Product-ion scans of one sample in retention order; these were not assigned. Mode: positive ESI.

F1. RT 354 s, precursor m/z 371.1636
{"peak_list": [[129.0636,210],[179.0998,247],[263.2646,219],[269.2652,205],[270.2811,299],[299.2564,229],[336.3304,201],[337.1541,210],[339.1851,243],[346.2254,191],[347.2081,238],[369.2169,252],[369.3010,238],[371.1624,999]]}

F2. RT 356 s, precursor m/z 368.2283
{"peak_list": [[125.0996,425],[161.1290,362],[270.2056,378],[282.2769,645],[310.1569,354],[327.1364,448],[327.1975,999],[328.1902,362],[339.2689,496],[344.6791,409],[345.2086,472],[346.2132,566],[349.1577,472],[352.7122,440]]}

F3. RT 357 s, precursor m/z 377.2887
{"peak_list": [[85.0298,371],[145.0442,386],[145.0602,356],[146.0488,371],[188.0591,363],[229.0778,356],[264.1557,333],[277.1645,348],[292.2139,386],[297.2349,999],[298.2592,348],[326.7122,507],[347.1836,431],[366.7100,379]]}

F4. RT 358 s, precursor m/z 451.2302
{"peak_list": [[101.0613,58],[155.0974,56],[166.0899,52],[209.1002,52],[313.2765,73],[314.7451,69],[385.7938,54],[405.1570,80],[415.2433,63],[430.1981,79],[433.2839,64],[443.3061,54],[449.2804,87],[451.2314,999]]}

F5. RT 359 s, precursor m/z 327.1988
{"peak_list": [[91.0522,810],[99.0618,401],[151.1156,378],[174.9427,401],[233.0809,378],[247.2671,456],[252.0974,378],[268.1242,527],[280.3060,378],[281.3058,511],[305.7318,598],[310.3153,999],[325.3225,488],[327.2020,645]]}

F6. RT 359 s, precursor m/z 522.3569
{"peak_list": [[89.0638,538],[99.1212,416],[146.0946,424],[184.0713,999],[199.1189,424],[234.0140,379],[362.9344,431],[371.1494,401],[402.2119,424],[501.2975,439],[519.3367,447],[520.3165,507],[520.8009,477],[520.8405,553]]}

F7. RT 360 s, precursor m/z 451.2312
{"peak_list": [[193.0836,114],[267.1707,136],[338.2589,87],[370.1958,110],[405.1749,93],[409.2007,91],[416.2083,106],[424.1787,102],[432.2370,116],[442.7491,112],[448.3789,102],[449.2471,134],[449.2869,132],[451.2312,999]]}

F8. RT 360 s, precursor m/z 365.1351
{"peak_list": [[93.0778,121],[113.1026,125],[135.0283,105],[177.1091,114],[185.0223,114],[221.1111,125],[309.1528,105],[327.1941,128],[333.8074,105],[335.6850,105],[345.2098,102],[355.1934,114],[363.2412,144],[365.1399,999]]}

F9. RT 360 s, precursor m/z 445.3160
{"peak_list": [[188.1001,243],[189.1682,281],[221.0135,300],[230.1508,228],[310.3148,247],[321.0179,228],[321.1355,219],[331.1817,262],[344.2550,295],[349.1730,214],[400.3592,257],[406.7036,252],[443.2914,295],[445.3111,999]]}

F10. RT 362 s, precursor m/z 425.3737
{"peak_list": [[90.0576,194],[109.0987,178],[166.0925,182],[199.9111,186],[282.7856,190],[298.2320,182],[301.2001,245],[311.1599,194],[322.3140,999],[323.3123,490],[379.1834,190],[383.1498,241],[414.1458,229],[425.3742,438]]}

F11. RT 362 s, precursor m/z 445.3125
{"peak_list": [[99.1153,172],[117.1378,179],[147.1157,158],[193.0643,162],[215.0229,176],[277.0026,200],[283.2707,158],[291.2359,183],[337.1918,162],[382.1966,162],[386.0674,165],[421.1857,203],[435.2112,172],[445.3100,999]]}

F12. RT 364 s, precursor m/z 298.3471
{"peak_list": [[95.0881,35],[98.8898,39],[100.9674,37],[143.9511,46],[158.1866,40],[173.1246,34],[186.2238,40],[187.2366,43],[200.0153,33],[233.2208,39],[252.2018,40],[265.0750,35],[282.2842,40],[298.3474,999]]}

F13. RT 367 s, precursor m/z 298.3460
{"peak_list": [[123.1079,46],[153.1221,59],[158.1874,51],[161.1343,43],[180.1394,49],[184.2089,54],[185.0845,46],[186.2174,136],[210.8755,55],[223.0258,46],[257.2741,45],[261.2451,49],[266.8393,52],[298.3470,999]]}

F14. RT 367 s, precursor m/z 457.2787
{"peak_list": [[136.9201,228],[149.0956,103],[201.1503,107],[303.1880,171],[306.1596,101],[333.1375,158],[369.1575,169],[386.3056,109],[392.1737,177],[411.1922,107],[425.2116,115],[441.3149,144],[455.3445,103],[457.2782,999]]}

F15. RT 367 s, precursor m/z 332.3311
{"peak_list": [[95.0957,149],[109.1049,180],[119.0397,166],[119.0840,596],[269.2652,146],[288.0507,146],[289.1613,169],[297.1304,176],[305.9509,180],[312.3279,200],[313.3268,396],[320.1348,146],[330.3343,342],[332.3292,999]]}

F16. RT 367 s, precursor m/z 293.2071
{"peak_list": [[124.0077,430],[158.9628,366],[184.2332,138],[191.0906,138],[222.1297,292],[226.9487,292],[239.1379,366],[250.1370,439],[271.1385,382],[277.2111,138],[291.1544,235],[291.1935,609],[291.2256,406],[293.2081,999]]}

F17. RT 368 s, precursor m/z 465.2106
{"peak_list": [[159.1158,288],[161.1317,300],[333.1537,270],[352.1600,276],[360.2340,376],[366.1630,282],[383.1665,435],[385.2902,999],[410.2773,276],[442.1926,429],[444.0978,294],[447.2353,306],[460.2102,411],[463.3643,270]]}

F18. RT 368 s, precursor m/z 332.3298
{"peak_list": [[81.0662,166],[105.0731,155],[107.0826,151],[119.0835,754],[136.1097,335],[212.2356,494],[217.1951,166],[221.0726,151],[240.2740,184],[265.2107,155],[294.3176,198],[312.3238,198],[330.3344,707],[332.3295,999]]}

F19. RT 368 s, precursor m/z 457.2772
{"peak_list": [[136.9217,362],[160.1184,191],[191.1070,204],[294.1824,196],[351.1539,204],[358.8950,237],[369.1610,682],[371.1593,312],[372.1815,225],[387.1845,191],[392.1755,450],[455.2888,200],[455.3488,216],[457.2767,999]]}

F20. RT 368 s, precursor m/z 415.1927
{"peak_list": [[85.0134,254],[109.0966,275],[136.9198,999],[154.0562,264],[172.9386,328],[311.3061,254],[333.1514,285],[351.1536,264],[369.1601,650],[370.1640,296],[372.1882,307],[387.1689,285],[392.2465,370],[413.2719,386]]}

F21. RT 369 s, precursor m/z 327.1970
{"peak_list": [[109.1007,353],[171.0059,344],[177.1566,369],[185.0249,479],[226.0596,344],[233.0565,361],[276.9792,495],[305.2032,386],[307.1730,445],[312.3272,999],[317.7052,462],[325.1826,361],[325.2077,344],[325.2706,353]]}

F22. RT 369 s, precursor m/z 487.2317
{"peak_list": [[221.1909,306],[222.9692,266],[343.2887,286],[354.3308,266],[365.1425,256],[383.1923,306],[401.1647,371],[407.3395,467],[418.2598,281],[419.1746,361],[433.8054,266],[442.1949,447],[467.2854,256],[487.2353,999]]}

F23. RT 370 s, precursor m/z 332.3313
{"peak_list": [[78.9139,97],[117.0688,205],[119.0879,295],[120.0966,112],[141.1441,97],[208.1204,106],[212.2385,207],[257.1272,101],[289.1559,106],[294.3291,108],[312.3235,92],[314.3322,207],[330.3383,559],[332.3339,999]]}

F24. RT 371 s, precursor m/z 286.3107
{"peak_list": [[90.9753,25],[130.9617,73],[149.1344,85],[201.1474,45],[240.2402,82],[245.0982,62],[255.9550,56],[268.2999,54],[273.0444,84],[277.8239,69],[278.0627,29],[279.9230,24],[284.3260,62],[286.3095,999]]}

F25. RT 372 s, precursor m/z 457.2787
{"peak_list": [[105.0731,270],[165.0968,302],[172.0974,248],[192.8791,243],[229.9336,270],[332.1632,302],[333.1369,265],[351.1590,302],[371.1645,481],[387.1732,351],[388.1781,275],[392.1796,297],[422.2392,330],[457.2770,999]]}

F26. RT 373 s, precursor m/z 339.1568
{"peak_list": [[105.0323,125],[108.0913,120],[142.9399,152],[181.1550,103],[211.2163,101],[225.1514,136],[254.2427,120],[277.2209,109],[319.2882,103],[319.9673,106],[321.2779,103],[323.2130,114],[337.2609,117],[339.1580,999]]}

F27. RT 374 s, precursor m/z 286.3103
{"peak_list": [[100.1157,110],[121.0991,114],[123.0747,96],[188.8728,75],[200.1528,117],[212.1307,103],[233.0898,119],[258.1488,124],[263.1353,142],[268.3034,105],[269.1279,96],[269.3071,110],[284.3316,478],[286.3110,999]]}

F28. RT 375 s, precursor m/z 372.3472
{"peak_list": [[97.1039,200],[119.0830,153],[121.1275,207],[135.1158,161],[201.0232,225],[269.2715,161],[283.2598,999],[284.2699,189],[310.3088,203],[311.3143,182],[328.7393,182],[354.3466,193],[370.3717,207],[372.3434,435]]}

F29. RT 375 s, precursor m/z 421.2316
{"peak_list": [[113.1285,291],[141.0899,210],[142.9481,195],[154.9315,214],[180.9767,302],[198.9919,356],[216.9960,218],[321.1480,195],[339.1595,283],[361.1898,180],[379.1775,195],[381.1707,203],[411.2851,195],[421.2338,999]]}

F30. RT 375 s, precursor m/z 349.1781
{"peak_list": [[163.0359,292],[190.0364,309],[267.2326,185],[289.1421,174],[307.1558,123],[309.1739,202],[321.3254,258],[326.0442,270],[332.1924,241],[334.2692,174],[347.1877,236],[347.2190,241],[347.2692,180],[349.1799,999]]}

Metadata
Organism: Homo sapiens
Mass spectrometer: maXis
Extract: ethanol-water (1:1)
Clinical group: healthy
Method: C18 reverse phase, ESI positive, maXis
Material: hand skin swab
Data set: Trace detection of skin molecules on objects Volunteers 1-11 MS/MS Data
